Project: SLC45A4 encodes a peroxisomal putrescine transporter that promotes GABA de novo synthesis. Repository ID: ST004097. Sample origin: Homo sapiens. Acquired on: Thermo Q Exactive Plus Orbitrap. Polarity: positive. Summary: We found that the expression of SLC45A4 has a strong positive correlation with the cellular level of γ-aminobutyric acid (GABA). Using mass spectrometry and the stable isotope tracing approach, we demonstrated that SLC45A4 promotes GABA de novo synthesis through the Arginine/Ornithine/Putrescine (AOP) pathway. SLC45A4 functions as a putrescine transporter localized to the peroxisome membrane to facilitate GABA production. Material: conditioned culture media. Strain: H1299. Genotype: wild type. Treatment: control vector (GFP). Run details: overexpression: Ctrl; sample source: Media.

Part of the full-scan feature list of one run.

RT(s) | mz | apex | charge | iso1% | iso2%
961 | 236.150 | 4.4e4 | - | - | -
961 | 288.254 | 4.4e4 | - | - | -
961 | 211.097 | 8.2e4 | - | - | -
962 | 75.101 | 4.5e4 | - | - | -
962 | 227.128 | 8.2e4 | - | - | -
962 | 144.928 | 4.5e4 | - | - | -
963 | 142.087 | 5.6e4 | - | - | -
963 | 210.930 | 5.0e4 | - | - | -
963 | 131.045 | 1.5e5 | - | - | -
963 | 210.113 | 7.8e4 | - | - | -
963 | 141.091 | 5.0e4 | - | - | -
963 | 179.118 | 4.7e4 | - | - | -
963 | 437.793 | 5.2e4 | - | - | -
963 | 201.074 | 4.5e4 | - | - | -
964 | 205.143 | 5.9e4 | - | - | -
964 | 219.123 | 1.1e5 | - | - | -
964 | 407.263 | 5.1e4 | - | - | -
964 | 169.086 | 7.7e4 | - | - | -
964 | 237.134 | 7.1e4 | - | - | -
964 | 564.360 | 5.9e4 | - | - | -
965 | 399.249 | 6.4e4 | - | - | -
965 | 415.278 | 1.2e5 | 2 | 47 | -
965 | 246.170 | 4.8e4 | - | - | -
965 | 241.148 | 4.7e4 | - | - | -
965 | 191.092 | 4.5e4 | - | - | -
965 | 198.186 | 4.5e4 | - | - | -
966 | 305.159 | 1.5e5 | - | - | -
966 | 214.180 | 5.2e4 | - | - | -
968 | 211.133 | 5.1e4 | - | - | -
968 | 222.170 | 4.5e4 | - | - | -
968 | 240.181 | 7.1e4 | - | - | -
969 | 101.035 | 9.5e4 | - | - | -
969 | 135.102 | 5.7e4 | - | - | -
969 | 131.071 | 1.9e5 | - | - | -
969 | 228.123 | 9.3e4 | - | - | -
969 | 429.275 | 6.0e4 | - | - | -
969 | 184.889 | 4.9e4 | - | - | -
969 | 261.131 | 4.7e4 | - | - | -
969 | 187.108 | 4.5e4 | - | - | -
969 | 173.080 | 4.5e4 | - | - | -
970 | 240.885 | 4.7e4 | - | - | -
970 | 203.934 | 4.7e4 | - | - | -
970 | 327.201 | 5.3e4 | - | - | -
970 | 168.102 | 9.1e4 | - | - | -
970 | 207.159 | 5.1e4 | - | - | -
971 | 85.040 | 9.2e4 | - | - | -
971 | 437.793 | 6.6e4 | - | - | -
971 | 503.330 | 5.7e4 | - | - | -
971 | 407.263 | 4.7e4 | - | - | -
971 | 400.254 | 4.5e4 | - | - | -
971 | 186.149 | 4.5e4 | - | - | -
971 | 156.102 | 8.0e4 | - | - | -
972 | 194.103 | 1.7e5 | - | - | -
972 | 211.097 | 7.8e4 | - | - | -
972 | 255.207 | 5.1e4 | - | - | -
972 | 200.989 | 5.0e4 | - | - | -
972 | 147.113 | 5.0e4 | - | - | -
972 | 210.930 | 4.5e4 | - | - | -
972 | 220.926 | 1.5e5 | - | - | -
972 | 160.062 | 5.7e4 | - | - | -
972 | 175.119 | 5.6e4 | - | - | -
972 | 152.203 | 5.2e4 | - | - | -
973 | 180.160 | 4.7e4 | - | - | -
973 | 284.185 | 4.7e4 | - | - | -
973 | 181.123 | 4.4e4 | - | - | -
974 | 169.123 | 4.4e4 | - | - | -
974 | 184.889 | 4.5e4 | - | - | -
974 | 180.982 | 4.5e4 | - | - | -
975 | 123.081 | 1.1e5 | - | - | -
975 | 172.097 | 9.6e4 | - | - | -
975 | 155.107 | 6.4e4 | - | - | -
975 | 203.934 | 5.0e4 | - | - | -
975 | 360.223 | 1.5e5 | - | - | -
975 | 272.259 | 4.7e4 | - | - | -
976 | 123.117 | 4.6e4 | - | - | -
976 | 152.203 | 5.2e4 | - | - | -
977 | 144.928 | 4.4e4 | - | - | -
978 | 144.066 | 4.6e4 | - | - | -
978 | 266.160 | 4.4e4 | - | - | -
980 | 473.302 | 5.5e4 | - | - | -
980 | 211.097 | 8.8e4 | - | - | -
980 | 184.046 | 4.7e4 | - | - | -
980 | 280.163 | 1.8e5 | - | - | -
980 | 481.317 | 7.9e4 | - | - | -
980 | 203.934 | 5.5e4 | - | - | -
980 | 131.082 | 5.1e4 | - | - | -
980 | 158.056 | 4.8e4 | - | - | -
980 | 240.885 | 4.6e4 | - | - | -
980 | 206.103 | 4.6e4 | - | - | -
981 | 244.191 | 1.8e5 | - | - | -
981 | 153.091 | 7.0e4 | - | - | -
981 | 311.206 | 1.6e5 | - | - | -
981 | 476.307 | 1.5e5 | - | - | -
981 | 429.275 | 6.6e4 | - | - | -
981 | 198.186 | 4.6e4 | - | - | -
981 | 119.082 | 4.6e4 | - | - | -
981 | 114.055 | 4.4e4 | - | - | -
981 | 223.154 | 1.5e5 | - | - | -
981 | 119.086 | 8.4e4 | - | - | -
981 | 128.107 | 4.6e4 | - | - | -
981 | 194.139 | 4.5e4 | - | - | -
982 | 217.118 | 6.8e4 | - | - | -
982 | 606.370 | 5.1e4 | - | - | -
982 | 144.928 | 4.6e4 | - | - | -
982 | 351.178 | 5.4e4 | - | - | -
982 | 503.331 | 4.9e4 | - | - | -
982 | 288.254 | 4.8e4 | - | - | -
982 | 258.170 | 4.6e4 | - | - | -
982 | 219.110 | 4.4e4 | - | - | -
983 | 415.780 | 4.9e4 | - | - | -
983 | 407.263 | 4.7e4 | - | - | -
983 | 236.150 | 4.6e4 | - | - | -
983 | 167.107 | 7.1e4 | - | - | -
983 | 173.081 | 4.9e4 | - | - | -
984 | 184.118 | 1.1e5 | - | - | -
984 | 179.128 | 6.0e4 | - | - | -
984 | 395.239 | 5.3e4 | - | - | -
984 | 437.793 | 4.9e4 | - | - | -
984 | 239.164 | 4.7e4 | - | - | -
984 | 111.081 | 8.6e4 | - | - | -
985 | 237.164 | 5.2e4 | - | - | -
985 | 222.149 | 5.2e4 | - | - | -
985 | 246.170 | 4.4e4 | - | - | -
986 | 234.134 | 2.0e5 | - | - | -
986 | 313.257 | 1.5e5 | - | - | -
986 | 302.269 | 7.1e4 | - | - | -
986 | 167.118 | 5.5e4 | - | - | -
986 | 162.113 | 5.3e4 | - | - | -
986 | 228.160 | 5.0e4 | - | - | -
986 | 244.166 | 4.6e4 | - | - | -
986 | 157.084 | 4.4e4 | - | - | -
986 | 199.999 | 5.0e4 | - | - | -
986 | 210.930 | 4.9e4 | - | - | -
987 | 139.087 | 4.9e4 | - | - | -
987 | 197.090 | 4.6e4 | - | - | -
988 | 183.102 | 1.2e5 | - | - | -
988 | 404.250 | 8.8e4 | - | - | -
988 | 187.144 | 4.6e4 | - | - | -
988 | 126.067 | 4.7e4 | - | - | -
988 | 152.203 | 4.6e4 | - | - | -
989 | 208.935 | 1.3e5 | - | - | -
989 | 149.081 | 1.1e5 | - | - | -
989 | 186.953 | 9.2e4 | - | - | -
989 | 371.252 | 7.6e4 | - | - | -
989 | 276.196 | 5.6e4 | - | - | -
989 | 180.160 | 4.6e4 | - | - | -
990 | 112.076 | 6.4e4 | - | - | -
990 | 451.289 | 5.2e4 | - | - | -
991 | 211.097 | 8.8e4 | - | - | -
991 | 184.097 | 5.8e4 | - | - | -
991 | 240.885 | 5.3e4 | - | - | -
991 | 142.939 | 4.7e4 | - | - | -
991 | 203.934 | 5.6e4 | - | - | -
991 | 184.889 | 5.2e4 | - | - | -
991 | 179.118 | 5.1e4 | - | - | -
991 | 326.197 | 4.6e4 | - | - | -
991 | 173.081 | 4.4e4 | - | - | -
991 | 340.249 | 2.9e5 | - | - | -
991 | 84.045 | 5.4e4 | - | - | -
991 | 266.124 | 5.2e4 | - | - | -
991 | 261.131 | 5.1e4 | - | - | -
991 | 255.207 | 5.0e4 | - | - | -
991 | 214.180 | 4.9e4 | - | - | -
991 | 395.239 | 4.7e4 | - | - | -
991 | 272.259 | 4.6e4 | - | - | -
992 | 256.264 | 5.0e4 | - | - | -
992 | 196.133 | 4.5e4 | - | - | -
992 | 175.119 | 4.6e4 | - | - | -
993 | 150.113 | 5.7e4 | - | - | -
993 | 144.928 | 4.6e4 | - | - | -
993 | 115.076 | 8.5e4 | - | - | -
993 | 109.102 | 5.3e4 | - | - | -
994 | 185.118 | 6.6e4 | - | - | -
994 | 241.105 | 5.0e4 | - | - | -
994 | 284.186 | 4.5e4 | - | - | -
994 | 147.113 | 4.5e4 | - | - | -
995 | 158.922 | 4.7e4 | - | - | -
995 | 103.051 | 6.5e4 | - | - | -
996 | 328.212 | 7.1e4 | - | - | -
996 | 150.076 | 6.9e4 | - | - | -
996 | 244.166 | 4.8e4 | - | - | -
997 | 473.302 | 4.9e4 | - | - | -
997 | 230.917 | 4.7e4 | - | - | -
998 | 180.982 | 5.1e4 | - | - | -
998 | 211.097 | 8.1e4 | - | - | -
998 | 139.076 | 4.6e4 | - | - | -
998 | 168.066 | 4.7e4 | - | - | -
999 | 170.118 | 2.0e5 | - | - | -
999 | 261.131 | 6.2e4 | - | - | -
999 | 88.040 | 9.7e4 | - | - | -
999 | 97.065 | 6.3e4 | - | - | -
999 | 203.934 | 4.6e4 | - | - | -
999 | 239.164 | 4.5e4 | - | - | -
1000 | 123.056 | 2.0e5 | - | - | -
1000 | 211.096 | 8.3e4 | - | - | -
1000 | 218.139 | 5.4e4 | - | - | -
1000 | 400.254 | 4.6e4 | - | - | -
1000 | 209.129 | 9.2e4 | - | - | -
1000 | 193.119 | 6.5e4 | - | - | -
1000 | 503.331 | 5.2e4 | - | - | -
1000 | 139.087 | 4.6e4 | - | - | -
1000 | 395.239 | 4.6e4 | - | - | -
1001 | 271.079 | 1.7e5 | - | - | -
1001 | 131.086 | 1.2e5 | - | - | -
1001 | 216.123 | 5.1e4 | - | - | -
1001 | 95.086 | 5.0e4 | - | - | -
1001 | 246.170 | 5.6e4 | - | - | -
1001 | 284.186 | 4.8e4 | - | - | -
1001 | 724.470 | 4.8e4 | - | - | -
1002 | 219.110 | 4.9e4 | - | - | -
1002 | 121.065 | 4.4e4 | - | - | -
1002 | 376.211 | 4.9e4 | - | - | -
1002 | 210.134 | 2.9e5 | - | - | -
1002 | 429.275 | 5.8e4 | - | - | -
1002 | 158.056 | 4.7e4 | - | - | -
1003 | 230.175 | 8.8e4 | - | - | -
1003 | 201.074 | 4.6e4 | - | - | -
1004 | 73.029 | 7.0e4 | - | - | -
1004 | 261.131 | 5.8e4 | - | - | -
1004 | 392.265 | 5.0e4 | - | - | -
1004 | 266.160 | 4.9e4 | - | - | -
1004 | 222.006 | 4.6e4 | - | - | -
1004 | 240.196 | 4.6e4 | - | - | -
1004 | 448.276 | 4.5e4 | - | - | -
1004 | 97.040 | 1.7e5 | - | - | -
1004 | 451.289 | 5.6e4 | - | - | -
1004 | 213.160 | 5.3e4 | - | - | -
1004 | 216.980 | 5.2e4 | - | - | -
1004 | 237.164 | 5.0e4 | - | - | -
1004 | 197.128 | 5.0e4 | - | - | -
1004 | 158.922 | 4.7e4 | - | - | -
1005 | 255.121 | 4.5e4 | - | - | -
1005 | 211.096 | 7.3e4 | - | - | -
1005 | 278.212 | 5.2e4 | - | - | -
1006 | 120.102 | 5.0e4 | - | - | -
1006 | 196.097 | 9.2e4 | - | - | -
1006 | 247.034 | 4.6e4 | - | - | -
1007 | 242.175 | 1.2e5 | - | - | -
1007 | 211.096 | 7.0e4 | - | - | -
1007 | 503.330 | 5.2e4 | - | - | -
1008 | 219.110 | 5.0e4 | - | - | -
1008 | 219.134 | 2.2e5 | - | - | -
1008 | 240.108 | 4.9e4 | - | - | -
1010 | 198.113 | 6.1e4 | - | - | -
1010 | 433.284 | 5.7e4 | - | - | -
1010 | 451.289 | 5.3e4 | - | - | -
1010 | 186.149 | 5.2e4 | - | - | -
1010 | 407.263 | 4.5e4 | - | - | -
1011 | 262.165 | 6.8e4 | - | - | -
1011 | 395.240 | 4.5e4 | - | - | -
1011 | 211.096 | 7.5e4 | - | - | -
1011 | 211.133 | 5.3e4 | - | - | -
1012 | 437.793 | 4.9e4 | - | - | -
1012 | 193.107 | 1.2e5 | - | - | -
1012 | 326.217 | 7.5e4 | - | - | -
1012 | 194.139 | 4.5e4 | - | - | -
1013 | 284.186 | 4.5e4 | - | - | -
1014 | 143.082 | 5.0e4 | - | - | -
1014 | 181.123 | 4.6e4 | - | - | -
1014 | 89.072 | 1.5e5 | - | - | -
1014 | 96.045 | 1.2e5 | - | - | -
1014 | 161.081 | 8.6e4 | - | - | -
1014 | 211.096 | 7.8e4 | - | - | -
1015 | 272.171 | 2.3e5 | - | - | -
1015 | 267.180 | 1.3e5 | - | - | -
1015 | 281.159 | 5.0e4 | - | - | -
1015 | 159.113 | 5.0e4 | - | - | -
1015 | 123.117 | 4.7e4 | - | - | -
1015 | 179.118 | 4.5e4 | - | - | -
1015 | 316.197 | 2.2e5 | - | - | -
1015 | 437.291 | 1.2e5 | - | - | -
1015 | 355.233 | 8.4e4 | - | - | -
1015 | 100.051 | 4.8e4 | - | - | -
1015 | 114.055 | 4.5e4 | - | - | -
1016 | 172.133 | 9.0e4 | - | - | -
1016 | 211.096 | 7.0e4 | - | - | -
1016 | 376.212 | 5.3e4 | - | - | -
1016 | 272.259 | 4.7e4 | - | - | -
1016 | 87.067 | 4.7e4 | - | - | -
1016 | 99.081 | 4.6e4 | - | - | -
1016 | 183.113 | 4.5e4 | - | - | -
1017 | 152.100 | 2.0e5 | - | - | -
1017 | 407.263 | 6.4e4 | - | - | -
1017 | 187.144 | 5.3e4 | - | - | -
1017 | 126.067 | 5.1e4 | - | - | -
1017 | 240.108 | 5.0e4 | - | - | -
1017 | 437.793 | 5.0e4 | - | - | -
1017 | 213.160 | 4.5e4 | - | - | -
1017 | 233.100 | 4.8e4 | - | - | -
1017 | 284.186 | 4.5e4 | - | - | -
1018 | 240.152 | 9.4e4 | - | - | -
1018 | 414.270 | 5.1e4 | - | - | -
1018 | 446.260 | 4.6e4 | - | - | -
1018 | 168.066 | 4.7e4 | - | - | -
1019 | 162.113 | 4.7e4 | - | - | -
1019 | 178.023 | 1.6e5 | - | - | -
1019 | 173.129 | 5.8e4 | - | - | -
1019 | 210.930 | 4.9e4 | - | - | -
1019 | 176.092 | 4.5e4 | - | - | -
1020 | 164.930 | 1.6e5 | - | - | -
1020 | 225.110 | 6.0e4 | - | - | -
1020 | 230.917 | 5.8e4 | - | - | -
1021 | 267.121 | 7.7e4 | - | - | -
1021 | 370.244 | 7.1e4 | - | - | -
1021 | 133.086 | 2.0e5 | - | - | -
1021 | 182.118 | 1.6e5 | - | - | -
1021 | 169.127 | 1.1e5 | - | - | -
1021 | 429.275 | 6.3e4 | - | - | -
1021 | 139.087 | 4.9e4 | - | - | -
1021 | 142.939 | 4.7e4 | - | - | -
1022 | 211.133 | 5.3e4 | - | - | -
1022 | 120.102 | 4.8e4 | - | - | -
1022 | 184.889 | 8.2e4 | - | - | -
1022 | 327.201 | 5.6e4 | - | - | -
1022 | 231.084 | 4.7e4 | - | - | -
1023 | 211.096 | 7.7e4 | - | - | -
1023 | 186.996 | 5.7e4 | - | - | -
1024 | 222.149 | 4.8e4 | - | - | -
1024 | 278.212 | 4.5e4 | - | - | -
1024 | 125.033 | 7.9e4 | - | - | -
1025 | 147.113 | 4.7e4 | - | - | -
1025 | 211.096 | 7.2e4 | - | - | -
1025 | 241.148 | 4.4e4 | - | - | -
1025 | 606.370 | 4.9e4 | - | - | -
1025 | 162.113 | 4.7e4 | - | - | -
1026 | 222.170 | 4.5e4 | - | - | -
1026 | 341.252 | 6.5e4 | - | - | -
1027 | 636.417 | 1.1e5 | - | - | -
1027 | 392.265 | 4.5e4 | - | - | -
1027 | 152.203 | 1.1e5 | - | - | -
1027 | 219.110 | 8.1e4 | - | - | -
1027 | 199.999 | 4.9e4 | - | - | -
1027 | 98.072 | 4.5e4 | - | - | -
1028 | 200.989 | 5.4e4 | - | - | -
1029 | 503.330 | 6.4e4 | - | - | -
1029 | 283.175 | 1.8e5 | - | - | -
1029 | 395.239 | 5.4e4 | - | - | -
1029 | 158.922 | 5.2e4 | - | - | -
1029 | 226.165 | 4.7e4 | - | - | -
1029 | 194.139 | 4.6e4 | - | - | -
1030 | 389.258 | 8.1e4 | - | - | -
1030 | 206.028 | 6.2e4 | - | - | -
1031 | 265.177 | 4.9e4 | - | - | -
1031 | 166.052 | 5.4e4 | - | - | -
1033 | 201.124 | 4.6e4 | - | - | -
1033 | 448.276 | 4.5e4 | - | - | -
1033 | 393.265 | 1.2e5 | - | - | -
1033 | 107.071 | 1.0e5 | - | - | -
1033 | 239.164 | 4.6e4 | - | - | -
1033 | 191.103 | 4.5e4 | - | - | -
1034 | 259.115 | 6.5e4 | - | - | -
1034 | 276.196 | 4.4e4 | - | - | -
1034 | 249.073 | 4.6e4 | - | - | -
1034 | 237.164 | 4.8e4 | - | - | -
1035 | 160.062 | 4.5e4 | - | - | -
1035 | 227.139 | 1.6e5 | - | - | -
1035 | 216.160 | 4.9e4 | - | - | -
1035 | 143.082 | 4.5e4 | - | - | -
1035 | 207.159 | 5.1e4 | - | - | -
1037 | 199.999 | 4.5e4 | - | - | -
1037 | 75.101 | 4.5e4 | - | - | -
1038 | 473.302 | 5.3e4 | - | - | -
1038 | 407.263 | 4.8e4 | - | - | -
1038 | 225.110 | 4.5e4 | - | - | -
1038 | 89.060 | 2.5e5 | - | - | -
1038 | 138.030 | 4.4e4 | - | - | -
1039 | 237.164 | 4.9e4 | - | - | -
1041 | 680.443 | 7.9e4 | - | - | -
1041 | 222.006 | 6.0e4 | - | - | -
1041 | 266.173 | 4.7e4 | - | - | -
1041 | 345.232 | 1.1e5 | - | - | -
1041 | 184.046 | 5.5e4 | - | - | -
1042 | 451.289 | 6.1e4 | - | - | -
1042 | 124.097 | 8.2e4 | - | - | -
1043 | 197.090 | 7.3e4 | - | - | -
1043 | 280.955 | 5.7e4 | - | - | -
1043 | 180.160 | 4.7e4 | - | - | -
1043 | 255.120 | 5.3e4 | - | - | -
1043 | 120.102 | 4.7e4 | - | - | -
1043 | 239.164 | 4.7e4 | - | - | -
1043 | 233.100 | 6.3e4 | - | - | -
1043 | 202.108 | 4.6e4 | - | - | -
1044 | 197.122 | 7.6e4 | - | - | -
1044 | 166.052 | 4.8e4 | - | - | -
1044 | 139.087 | 4.5e4 | - | - | -
1046 | 162.113 | 4.5e4 | - | - | -
1046 | 187.144 | 4.5e4 | - | - | -
1046 | 145.061 | 4.5e4 | - | - | -
1046 | 301.205 | 1.3e5 | - | - | -
1047 | 211.096 | 6.9e4 | - | - | -
1047 | 142.939 | 5.0e4 | - | - | -
1047 | 134.118 | 5.0e4 | - | - | -
1048 | 202.995 | 4.6e4 | - | - | -
1050 | 407.263 | 5.0e4 | - | - | -
1050 | 142.086 | 4.5e4 | - | - | -
1050 | 459.304 | 1.0e5 | - | - | -
1050 | 144.928 | 9.4e4 | - | - | -
1050 | 241.050 | 4.6e4 | - | - | -
1050 | 415.780 | 5.4e4 | - | - | -
1053 | 159.113 | 5.6e4 | - | - | -
